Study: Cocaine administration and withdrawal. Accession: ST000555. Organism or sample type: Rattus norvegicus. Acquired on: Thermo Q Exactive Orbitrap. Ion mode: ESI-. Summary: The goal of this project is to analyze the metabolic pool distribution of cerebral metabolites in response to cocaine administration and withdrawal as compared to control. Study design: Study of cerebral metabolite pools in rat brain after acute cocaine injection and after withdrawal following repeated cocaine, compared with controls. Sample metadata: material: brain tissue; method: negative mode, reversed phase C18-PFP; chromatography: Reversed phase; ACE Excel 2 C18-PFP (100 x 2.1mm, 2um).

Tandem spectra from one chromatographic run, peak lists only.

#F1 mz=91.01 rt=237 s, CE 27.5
58.84 5
71.04 7
89.00 3
90.91 100

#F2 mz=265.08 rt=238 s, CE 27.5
92.96 9
108.92 100
110.06 9
170.96 11
178.05 7
179.03 6
193.25 3
193.92 3
206.95 4
220.81 14
221.57 2
243.87 3
246.26 9
247.16 9
264.90 4

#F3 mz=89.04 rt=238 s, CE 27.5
88.41 15
89.05 100

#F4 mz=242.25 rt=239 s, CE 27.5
181.02 58
182.19 8
197.15 3
225.06 100
226.22 17

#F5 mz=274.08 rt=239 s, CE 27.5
200.07 8
228.94 2
230.14 100
231.12 8

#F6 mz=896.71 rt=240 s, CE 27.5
497.27 9
502.65 7
749.08 19
755.59 30
778.09 9
780.24 8
805.43 11
807.53 8
810.60 19
811.50 12
827.42 7
833.15 9
833.91 8
842.89 10
852.20 22
853.17 11
855.66 23
859.39 36
862.48 9
864.29 21
867.15 9
871.28 82
874.17 100
877.39 29
878.17 28
879.82 28
881.72 7
893.14 9

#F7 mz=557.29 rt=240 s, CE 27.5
377.30 3
379.28 100
380.35 16
395.10 41
396.36 8
436.21 3
494.75 3
512.11 3
513.12 5
514.20 3
520.63 3
538.09 4
539.24 13
540.27 4

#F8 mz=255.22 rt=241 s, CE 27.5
84.07 7
120.79 5
125.98 92
126.99 5
137.96 6
146.96 7
170.05 10
192.02 13
192.95 22
194.33 7
196.37 9
199.15 9
204.01 16
211.06 68
212.19 11
214.02 14
215.02 6
218.92 17
224.68 11
226.12 13
227.07 13
228.28 7
236.77 61
237.51 62
238.62 23
239.25 37
240.92 5
255.23 100

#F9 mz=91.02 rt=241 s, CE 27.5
58.98 5
70.93 8
88.92 4
91.05 100

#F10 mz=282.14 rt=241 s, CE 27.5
166.01 17
210.01 100
210.99 7
220.30 4
224.29 3
237.15 9
238.12 6
239.14 3
251.02 2
263.09 8
264.07 2
265.02 4

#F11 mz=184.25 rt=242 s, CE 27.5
64.00 4
69.02 13
70.98 11
89.01 62
90.02 5
91.75 4
96.98 14
100.94 8
101.87 4
109.04 12
112.93 4
115.00 13
122.12 9
123.10 8
128.17 12
139.00 100
140.01 11
141.02 76
152.05 7
153.01 14
155.07 17
157.10 6
164.05 20
165.04 72
165.85 11
166.98 42
168.14 7
169.10 6

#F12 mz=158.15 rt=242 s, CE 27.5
157.28 8
158.12 100
